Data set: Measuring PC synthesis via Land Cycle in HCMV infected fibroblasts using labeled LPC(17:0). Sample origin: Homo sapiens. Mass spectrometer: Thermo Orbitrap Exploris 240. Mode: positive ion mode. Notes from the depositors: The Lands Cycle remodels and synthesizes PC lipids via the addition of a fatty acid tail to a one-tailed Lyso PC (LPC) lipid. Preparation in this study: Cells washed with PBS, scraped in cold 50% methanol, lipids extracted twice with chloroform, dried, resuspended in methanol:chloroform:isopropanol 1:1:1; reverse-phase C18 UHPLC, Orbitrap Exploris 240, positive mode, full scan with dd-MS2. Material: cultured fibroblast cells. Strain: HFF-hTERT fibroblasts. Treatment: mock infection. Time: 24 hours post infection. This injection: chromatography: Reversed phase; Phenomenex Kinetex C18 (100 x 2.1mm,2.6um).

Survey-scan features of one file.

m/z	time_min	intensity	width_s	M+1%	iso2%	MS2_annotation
614.5349	8.34	4.7e7	5	39	9
698.6286	8.34	3.1e7	5	48	10
787.6679	8.34	1.5e7	10	54	15
425.3625	8.34	1.4e7	5	28	4	C26H49O4+
619.4903	8.34	1.1e7	5	44	9
397.3312	8.34	6.2e6	6	22	2	C24H45O4+
684.6130	8.34	6.1e6	4	41	9
656.5819	8.34	4.1e6	5	52	10
802.6311	8.34	2.6e6	12	48	-	PC 37:1, C45H88NO8P [M+H]+
635.4643	8.34	2.4e6	5	39	8
1215.9914	8.34	1.6e6	4	72	33
696.6130	8.34	1.5e6	4	36	-
636.5921	8.34	1.2e6	5	39	-	C40H78NO4+
641.5458	8.34	1.1e6	5	32	-
597.5084	8.34	8.4e5	4	27	-
822.6361	8.34	7.6e5	19	-	-
813.6832	8.36	9.3e7	9	52	13	C47H93N2O6P [M+H]+
453.3937	8.36	1.1e7	5	30	5	C28H53O4+
835.6651	8.36	9.9e6	11	53	15	C47H93N2NaO6P+
798.6368	8.36	1.3e6	18	49	14	PC O-38:3, C46H88NO7P [M+H]+
642.5663	8.38	8.9e6	7	44	9
726.6599	8.38	5.7e6	5	47	12	C44H88NO6+
647.5217	8.38	2.1e6	5	37	11
481.4250	8.38	1.4e6	5	33	-	C30H57O4+
712.6443	8.38	1.2e6	5	41	-
903.6520	8.38	1.1e6	11	58	-
840.6463	8.40	4.4e6	15	52	-
748.6213	8.40	8.3e5	15	52	16
800.6155	8.41	1.2e6	8	50	-	C45H87NO8P+
586.5403	8.42	2.0e6	5	43	6
551.5032	8.44	7.3e6	5	36	7
591.4956	8.44	4.3e6	5	36	7
670.6340	8.44	2.5e6	5	42	12
602.5868	8.44	1.2e6	7	44	11	Cer 40:2;O2, C40H77NO3 [M+H-H2O]+
620.5974	8.44	8.3e5	7	38	13
662.6079	8.46	4.6e6	5	47	12	C42H80NO4+
763.7279	8.46	1.1e6	5	46	-
684.5895	8.46	7.6e5	5	53	-
758.2209	8.48	2.0e6	5	68	42
612.5559	8.52	1.4e6	5	44	-
617.5112	8.52	1.3e6	5	48	10
839.6987	8.52	1.0e6	12	56	16	SM 44:3;O2, C49H95N2O6P [M+H]+
696.6496	8.52	9.3e5	5	39	-
782.6052	8.52	7.5e5	9	53	-	C45H85NO7P+
866.6623	8.53	1.1e6	16	54	15
577.5189	8.53	1.0e6	6	38	-	C37H69O4+
628.6024	8.54	4.1e6	5	44	10	C42H78NO2+
646.6130	8.54	3.4e6	5	47	11	C42H79NO3 [M+H]+
668.5948	8.54	2.0e6	4	41	-
747.7333	8.54	9.2e5	5	54	14
801.6836	8.57	2.3e6	11	50	13
812.6966	8.61	5.5e6	4	50	14
834.6783	8.61	5.3e6	4	52	17
816.6471	8.61	3.1e6	14	49	-
827.6991	8.61	1.2e6	13	62	-
794.6858	8.61	1.0e6	4	58	-	C48H93NO8 [M+H-H2O]+
638.5716	8.63	8.6e5	7	51	11	DG 36:2, C39H72O5 [M+NH4]+
593.5978	8.65	7.1e6	4	42	8	C38H77N2O2+
694.7179	8.65	1.4e6	4	48	11
616.6024	8.65	1.4e6	5	47	10	C41H78NO2+
520.5087	8.65	1.1e6	4	33	-	C34H66NO2+
634.6130	8.65	8.7e5	5	48	8
698.2545	8.65	7.9e5	4	49	32
730.6128	8.67	7.6e5	4	54	16
842.6624	8.74	1.5e6	18	54	16	C48H93NO8P+
604.6025	8.82	4.6e6	4	44	11	C40H78NO2+
622.6130	8.82	2.6e6	4	51	8	Cer 40:1;O2, C40H79NO3 [M+H]+
837.6807	8.82	2.4e6	13	57	13	C47H95N2O6P [M+Na]+
644.5947	8.82	1.6e6	4	49	8
815.6990	8.83	1.7e7	12	52	-	SM 42:1;O2, C47H95N2O6P [M+H]+
453.3938	8.83	3.8e6	5	31	5
425.3625	8.83	2.5e6	6	31	5	C26H49O4+
642.5662	8.85	2.4e7	5	42	9
726.6599	8.85	1.2e7	6	50	12	C44H88NO6+
647.5216	8.85	6.9e6	5	41	10
712.6443	8.85	2.2e6	6	48	12
684.6130	8.85	1.9e6	5	37	10
663.4956	8.85	1.1e6	5	34	-
481.4250	8.86	3.0e6	5	35	5	C30H57O4+
832.2394	8.86	1.2e6	4	75	48
630.6178	8.87	2.2e7	4	46	10	C42H80NO2+
648.6284	8.87	1.6e7	4	47	12	Cer 42:2;O2, C42H81NO3 [M+H]+
670.6102	8.87	7.7e6	4	44	9
749.7485	8.87	4.3e6	4	50	12
817.7056	8.87	2.5e6	13	-	-
841.7143	8.87	1.6e6	12	57	16	SM 44:2;O2, C49H97N2O6P [M+H]+
674.6240	8.87	1.1e6	4	43	-
775.7442	8.87	1.0e6	4	64	18
735.7331	8.87	7.9e5	4	56	-
579.5343	8.91	2.4e7	4	42	8	C37H72O5 [M+H-H2O]+
619.5267	8.91	1.3e7	5	39	8
614.5714	8.91	7.4e6	4	41	8
698.6650	8.91	7.1e6	5	47	12
341.3049	8.91	1.3e6	4	23	-
1216.0641	8.91	1.2e6	3	84	-
684.6494	8.91	1.1e6	5	49	-
635.5007	8.91	1.1e6	4	37	9
656.6183	8.91	8.1e5	5	53	-
670.5979	8.99	4.9e6	7	43	10
754.6912	8.99	2.8e6	6	48	13	C46H92NO6+
675.5529	8.99	1.2e6	6	44	10
640.5872	8.99	9.4e5	5	42	9
632.6338	9.02	1.0e6	4	43	10	C42H82NO2+
650.6444	9.04	1.2e6	4	51	14
618.6182	9.05	1.4e6	4	46	9	C41H80NO2+
636.6288	9.05	7.8e5	5	44	-	Cer 41:1;O2, C41H81NO3 [M+H]+
672.6261	9.27	5.8e6	4	47	12
751.7643	9.27	2.6e6	4	62	15
632.6335	9.28	1.3e7	4	47	11	C42H82NO2+
650.6442	9.28	1.0e7	4	47	11	Cer 42:1;O2, C42H83NO3 [M+H]+
481.4250	9.32	1.6e6	4	30	5	C30H57O4+
453.3937	9.32	1.1e6	6	30	5	C28H53O4+
676.6594	9.32	9.9e5	4	50	10
658.6493	9.32	9.4e5	5	49	13	Cer 44:2;O2, C44H85NO3 [M+H-H2O]+
670.5976	9.34	1.5e7	5	44	10
754.6909	9.34	8.5e6	5	49	13
675.5527	9.34	3.6e6	5	47	11
740.6756	9.34	1.6e6	5	59	12
712.6444	9.34	1.2e6	5	45	11
509.4563	9.35	1.5e6	5	36	7	C32H61O4+
607.5654	9.38	4.9e7	4	43	9	C39H75O4+
647.5578	9.38	2.2e7	5	43	10
642.6026	9.38	1.8e7	4	42	10	DG 36:0, C39H76O5 [M+NH4]+
726.6962	9.38	1.5e7	5	51	12
341.3049	9.38	4.3e6	4	18	-	C21H41O3+
1272.1275	9.38	4.1e6	3	83	37
712.6806	9.38	2.2e6	5	49	12
663.5319	9.38	1.8e6	5	43	7
684.6492	9.38	1.8e6	5	50	14
715.5450	9.38	8.6e5	5	45	-
634.6493	9.42	8.9e5	4	43	13	C42H84NO2+
652.6599	9.43	8.7e5	5	41	11	Cer 42:0;O2, C42H85NO3 [M+H]+
698.6289	9.57	2.8e6	7	47	11	C42H84NO6+
782.7226	9.57	1.4e6	6	55	16
647.4585	9.61	3.4e6	5	47	10
698.6287	9.82	9.2e6	5	45	11
782.7223	9.82	5.6e6	5	53	14
703.5841	9.82	2.3e6	5	50	12
768.7067	9.82	1.1e6	5	56	16
740.6757	9.82	8.0e5	5	48	12
647.4583	9.90	1.1e7	4	47	11
727.6636	10.09	8.0e5	6	23	5
810.7537	10.10	8.4e5	5	59	15
726.6601	10.28	4.5e6	5	47	12	C44H88NO6+
810.7537	10.28	2.6e6	5	55	17
731.6154	10.28	1.2e6	5	42	11
754.6910	10.75	1.7e6	5	50	12	C46H92NO6+
838.7845	10.75	1.0e6	5	57	16
760.5843	11.17	3.4e6	3	48	-	C42H82NO8P [M+H]+
786.5999	11.17	1.6e6	3	51	-	C44H85NO8P+
788.6161	11.17	1.3e6	3	46	12
758.5686	11.17	7.5e5	5	-	-
894.7530	11.19	4.0e6	5	62	20
978.8472	11.19	2.3e6	5	68	23
899.7084	11.19	9.6e5	5	59	17
782.7223	11.20	9.0e5	5	52	17
880.7163	11.23	2.4e6	4	68	23
964.8105	11.23	1.5e6	4	71	22
794.7223	11.32	9.4e5	7	58	16
870.7532	11.39	2.2e6	6	56	17
954.8474	11.39	1.2e6	5	69	21
896.7687	11.46	1.5e7	6	61	20	TG 54:6, C57H98O6 [M+NH4]+
980.8628	11.46	7.5e6	4	73	23
966.8471	11.46	1.5e6	4	69	23
820.7378	11.46	1.4e6	7	59	17	TG 48:2, C51H94O6 [M+NH4]+
938.8154	11.46	9.1e5	4	75	-
904.8312	11.46	7.9e5	8	65	24	C57H110NO6+
978.8470	11.46	7.8e5	7	58	-
901.7240	11.48	3.2e6	6	65	18
917.6978	11.48	7.6e5	6	71	21
688.6020	11.50	2.1e6	4	53	12
693.5573	11.50	1.4e6	5	48	14
772.6956	11.52	2.0e6	4	54	16
846.7532	11.56	1.2e6	10	59	15	TG 50:3, C53H96O6 [M+NH4]+
643.5421	11.60	1.3e6	5	46	11
722.6803	11.60	8.6e5	4	46	13
872.7687	11.68	1.2e7	5	61	18
956.8627	11.68	6.2e6	5	65	23
877.7239	11.68	2.8e6	5	58	20
796.7378	11.68	2.3e6	5	52	-	TG 46:0, C49H94O6 [M+NH4]+
880.8313	11.68	1.5e6	4	58	19
942.8473	11.68	1.3e6	5	69	21
914.8154	11.68	8.1e5	5	57	-
619.5419	11.71	1.8e6	5	46	7
369.3515	11.72	9.6e6	11	28	4
714.6175	11.74	2.4e7	4	56	15
798.7111	11.74	1.2e7	5	59	19
719.5728	11.74	1.0e7	6	53	15
784.6954	11.74	2.1e6	5	62	19
735.5468	11.74	1.9e6	6	59	14
756.6642	11.74	1.9e6	5	58	14
741.6284	11.74	7.7e5	5	54	13
982.8783	11.76	8.0e6	5	75	25
822.7533	11.76	6.1e6	5	56	17	TG 48:1, C51H96O6 [M+NH4]+
906.8466	11.76	3.5e6	5	60	20
968.8626	11.76	1.6e6	6	89	29
940.8314	11.76	1.1e6	5	64	-
898.7842	11.78	1.8e7	6	64	20
903.7395	11.78	3.8e6	5	61	21
827.7086	11.78	1.3e6	5	54	19	C51H96O6 [M+Na]+
981.8660	11.78	1.1e6	7	-	-
645.5575	11.80	5.5e6	6	46	13
640.6022	11.80	3.3e6	5	44	11	CE 16:1, C43H74O2 [M+NH4]+
724.6959	11.80	2.9e6	6	53	15
1263.1715	11.80	8.1e5	4	90	44
1268.1269	11.82	1.1e6	4	119	48
690.6177	11.84	3.3e6	5	51	13
774.7113	11.84	2.8e6	5	60	17
695.5730	11.84	2.3e6	5	59	14
922.7841	11.87	3.7e6	6	65	23
927.7394	11.87	8.8e5	6	61	-
853.7240	11.89	1.9e6	7	67	20	C53H98O6 [M+Na]+
1006.8783	11.89	1.6e6	6	68	-
848.7687	11.90	9.8e6	7	57	18
932.8624	11.90	5.1e6	7	62	21
918.8469	11.90	1.1e6	7	64	-
810.7533	11.90	7.8e5	5	49	-
716.6332	11.91	1.5e7	5	54	15	CE 22:5, C49H78O2 [M+NH4]+
800.7268	11.91	7.7e6	5	59	19
721.5885	11.91	6.6e6	5	52	13
737.5624	11.91	1.4e6	5	50	12
786.7111	11.91	1.4e6	5	56	22
758.6799	11.91	1.1e6	5	66	18
666.6179	11.94	6.0e6	6	47	11	CE 18:2, C45H76O2 [M+NH4]+
671.5732	11.94	5.2e6	6	44	11
750.7112	11.95	3.9e6	5	59	16
948.8000	11.95	2.2e6	6	71	22	TG 58:8, C61H102O6 [M+NH4]+
1032.8939	11.95	9.2e5	6	79	-
874.7843	11.98	1.6e7	7	60	19
958.8784	11.98	7.2e6	7	70	24
879.7396	11.98	3.2e6	6	55	20
836.7687	11.98	1.7e6	6	60	19	TG 49:1, C52H98O6 [M+NH4]+
944.8628	11.98	1.6e6	6	54	20
916.8311	11.98	9.5e5	7	60	-
920.8627	11.98	9.3e5	6	58	21
924.7997	12.01	3.4e6	7	63	22	TG 56:6, C59H102O6 [M+NH4]+
1008.8939	12.01	1.4e6	7	79	27
929.7551	12.02	8.7e5	7	60	-
716.6334	12.05	1.9e6	4	52	12	CE 22:5, C49H78O2 [M+NH4]+
659.5733	12.05	1.7e6	5	41	14
800.7269	12.05	1.3e6	4	57	19
654.6179	12.05	1.0e6	5	47	13
721.5887	12.05	9.5e5	5	60	-
984.8940	12.06	8.9e6	6	68	23
970.8784	12.06	1.9e6	5	73	-
942.8470	12.06	1.2e6	5	62	-
946.8787	12.06	1.2e6	6	67	23
738.7117	12.06	9.5e5	4	51	16
900.7999	12.08	1.6e7	6	63	20
905.7552	12.08	3.4e6	6	65	21
862.7843	12.08	2.0e6	7	65	21
826.7424	12.08	1.1e6	5	70	20
742.6489	12.09	2.1e6	5	53	16	CE 24:6, C51H80O2 [M+NH4]+
747.6042	12.09	9.1e5	4	53	13
908.8624	12.11	4.3e6	5	63	19
894.8471	12.11	8.0e5	5	74	23
824.7691	12.12	7.1e6	5	58	18
829.7244	12.12	1.4e6	5	55	16
776.7269	12.17	4.7e6	5	60	18
697.5886	12.17	3.7e6	5	46	13
888.7999	12.17	1.0e6	8	60	17
762.7112	12.17	9.0e5	5	46	-
934.8780	12.19	9.2e6	6	63	20
692.6333	12.19	5.7e6	5	50	13
855.7396	12.19	3.6e6	6	54	15
892.8311	12.19	1.1e6	6	63	-
1322.1739	12.19	9.2e5	4	122	-
850.7843	12.20	2.4e7	5	57	19
1317.2185	12.20	9.0e5	3	104	-
647.5732	12.21	6.9e6	6	47	10
726.7115	12.21	4.5e6	4	52	11
1267.2026	12.21	3.9e6	4	103	44
642.6179	12.21	3.6e6	4	47	13
1272.1580	12.21	2.6e6	4	107	51
920.8624	12.21	2.1e6	6	70	-
925.8031	12.21	1.3e6	6	-	-
1250.1757	12.21	1.1e6	3	88	45
712.6960	12.21	1.0e6	4	40	-
1896.7417	12.21	8.9e5	3	121	86
718.6489	12.23	4.4e6	5	49	15	CE 22:4, C49H80O2 [M+NH4]+
723.6042	12.24	1.3e6	5	60	17
802.7424	12.24	1.3e6	5	76	20
1293.2186	12.26	1.4e6	4	103	48
1298.1737	12.26	1.2e6	3	120	56
881.7551	12.27	3.5e6	8	60	20	C55H102O6 [M+Na]+
876.7999	12.28	3.7e7	6	62	20	TG 52:2, C55H102O6 [M+NH4]+
960.8940	12.28	9.9e6	6	63	22
946.8784	12.28	2.4e6	7	72	24
918.8467	12.28	1.2e6	7	70	-
976.8314	12.28	7.6e5	14	-	-
1319.2343	12.30	2.4e7	4	98	52
950.8157	12.30	2.6e6	5	71	-	TG 58:7, C61H104O6 [M+NH4]+
1019.9502	12.30	1.1e6	5	82	32
1302.2076	12.30	1.0e6	4	107	51	C90H157O4+
369.3514	12.31	5.7e7	6	29	4	C27H45+
668.6334	12.31	3.9e7	5	51	13	CE 18:1, C45H78O2 [M+NH4]+
673.5885	12.31	1.5e7	7	48	12
752.7268	12.31	1.2e7	7	57	16
1324.1894	12.31	5.6e6	6	113	56
710.6802	12.31	2.0e6	6	53	17
689.5625	12.31	1.0e6	8	51	13
1974.7889	12.31	9.9e5	5	168	-
1969.8331	12.31	8.8e5	3	141	-
738.7115	12.32	2.4e6	7	54	17
838.7842	12.32	1.0e6	6	58	15	TG 49:0, C52H100O6 [M+NH4]+
695.6438	12.32	9.4e5	5	42	-
706.6488	12.34	1.4e6	4	56	17	CE 21:3, C48H80O2 [M+NH4]+
926.8153	12.36	3.6e6	11	65	-	TG 56:5, C59H104O6 [M+NH4]+
1010.9095	12.36	1.5e6	7	71	-
902.8155	12.38	2.5e7	7	65	20	TG 54:3, C57H104O6 [M+NH4]+
986.9096	12.38	1.2e7	7	64	23
907.7707	12.38	5.0e6	7	61	21
744.6645	12.38	2.6e6	6	56	16	CE 24:5, C51H82O2 [M+NH4]+
944.8626	12.38	1.6e6	7	54	-
661.5889	12.38	1.2e6	4	44	11
828.7581	12.38	1.1e6	5	62	18
749.6196	12.38	9.3e5	5	61	22
972.8940	12.39	2.1e6	7	76	-
923.7446	12.39	8.6e5	6	72	18
864.8000	12.41	2.3e6	7	56	20	TG 51:1, C54H102O6 [M+NH4]+
948.8943	12.42	1.3e6	6	65	23
694.6490	12.43	6.6e6	5	47	12
699.6043	12.43	4.4e6	5	52	16
778.7425	12.43	4.1e6	5	60	15
952.8314	12.43	2.5e6	7	64	25	TG 58:6, C61H106O6 [M+NH4]+
1036.9254	12.43	9.9e5	7	73	29
890.8156	12.50	1.9e6	7	69	19	TG 53:2, C56H104O6 [M+NH4]+
974.9102	12.50	1.1e6	6	66	27
770.6801	12.51	9.3e5	4	63	18
852.8001	12.54	8.4e6	5	54	17
936.8937	12.54	5.4e6	5	63	22
857.7554	12.54	1.7e6	5	60	18
687.6044	12.54	1.1e6	8	52	15
922.8783	12.54	1.0e6	5	73	25
682.6491	12.54	9.5e5	6	48	13
928.8312	12.56	3.3e6	10	65	-	TG 56:4, C59H106O6 [M+NH4]+
933.7865	12.56	7.7e5	8	58	-
1012.9254	12.57	1.7e6	9	73	-
720.6647	12.58	5.4e6	5	55	17	CE 22:3, C49H82O2 [M+NH4]+
804.7583	12.58	3.8e6	5	60	18
725.6200	12.58	3.2e6	5	54	15
920.8625	12.61	1.3e6	6	68	-
878.8157	12.62	1.9e7	6	61	20	TG 52:1, C55H104O6 [M+NH4]+
962.9097	12.62	1.1e7	6	71	26
883.7709	12.62	4.1e6	6	62	18	C55H104O6 [M+Na]+
948.8943	12.62	2.2e6	6	67	22
899.7450	12.62	8.9e5	5	61	17
954.8472	12.68	2.2e6	9	64	20	TG 58:5, C61H108O6 [M+NH4]+
1038.9412	12.68	9.2e5	7	74	32
904.8312	12.69	1.8e7	6	64	20	TG 54:2, C57H106O6 [M+NH4]+
988.9254	12.69	8.3e6	6	67	27
909.7865	12.69	2.9e6	6	67	19
974.9097	12.69	1.7e6	6	64	-
746.6804	12.69	1.2e6	6	63	15	CE 24:4, C51H84O2 [M+NH4]+
946.8785	12.69	1.1e6	7	65	-
369.3515	12.71	9.4e6	7	30	5
675.6043	12.71	5.8e6	5	48	13
754.7426	12.71	3.3e6	5	58	14
670.6492	12.71	2.3e6	4	47	16
1328.2209	12.71	1.8e6	4	96	47
1323.2654	12.71	1.2e6	3	105	51
701.6200	12.78	4.8e6	5	50	13
696.6647	12.78	4.7e6	5	51	14	CE 20:1, C47H82O2 [M+NH4]+
780.7582	12.78	4.2e6	5	57	18
1380.2523	12.78	8.3e5	3	105	51
766.7427	12.78	7.6e5	5	49	18
930.8469	12.79	3.3e6	8	61	19
1014.9411	12.79	1.7e6	8	74	27
942.8472	12.79	7.6e5	7	63	-	TG 57:4, C60H108O6 [M+NH4]+
980.8629	12.80	8.0e5	10	73	-	TG 60:6, C63H110O6 [M+NH4]+
892.8313	12.82	9.2e5	6	58	14	TG 53:1, C56H106O6 [M+NH4]+
722.6805	12.90	1.2e6	6	55	17
727.6359	12.90	9.9e5	6	55	14
806.7740	12.90	9.3e5	6	70	16
880.8315	12.95	4.2e6	5	62	19
964.9255	12.95	2.7e6	5	67	25
885.7868	12.95	9.4e5	5	64	18	C55H106NaO6+
956.8629	12.97	1.8e6	10	67	-	C61H114NO6+
1040.9568	12.98	9.5e5	8	70	28
906.8470	13.02	5.8e6	5	65	22	TG 54:1, C57H108O6 [M+NH4]+
990.9411	13.02	3.8e6	4	66	24
911.8022	13.02	1.3e6	5	65	18
976.9255	13.02	8.2e5	4	73	23
748.6958	13.04	3.8e6	5	56	15	CE 24:3, C51H86O2 [M+NH4]+
832.7896	13.04	2.7e6	5	63	18
753.6511	13.04	1.9e6	5	58	16
369.3515	13.04	1.1e6	6	28	4
982.8786	13.04	9.5e5	8	69	-	TG 60:5, C63H112O6 [M+NH4]+
932.8626	13.09	2.3e6	7	69	24	TG 56:2, C59H110O6 [M+NH4]+
1016.9568	13.10	1.5e6	7	76	28
958.8786	13.19	1.1e6	10	65	-
369.3515	13.23	1.7e6	6	30	3
729.6514	13.24	2.0e6	5	52	16
724.6961	13.24	1.8e6	5	55	16
808.7896	13.24	1.7e6	5	63	19
984.8942	13.32	8.3e5	10	68	-
750.7115	13.34	1.1e6	6	58	16
834.8054	13.34	8.4e5	5	57	21
755.6668	13.34	7.8e5	6	60	18
908.8627	13.35	1.9e6	5	60	19
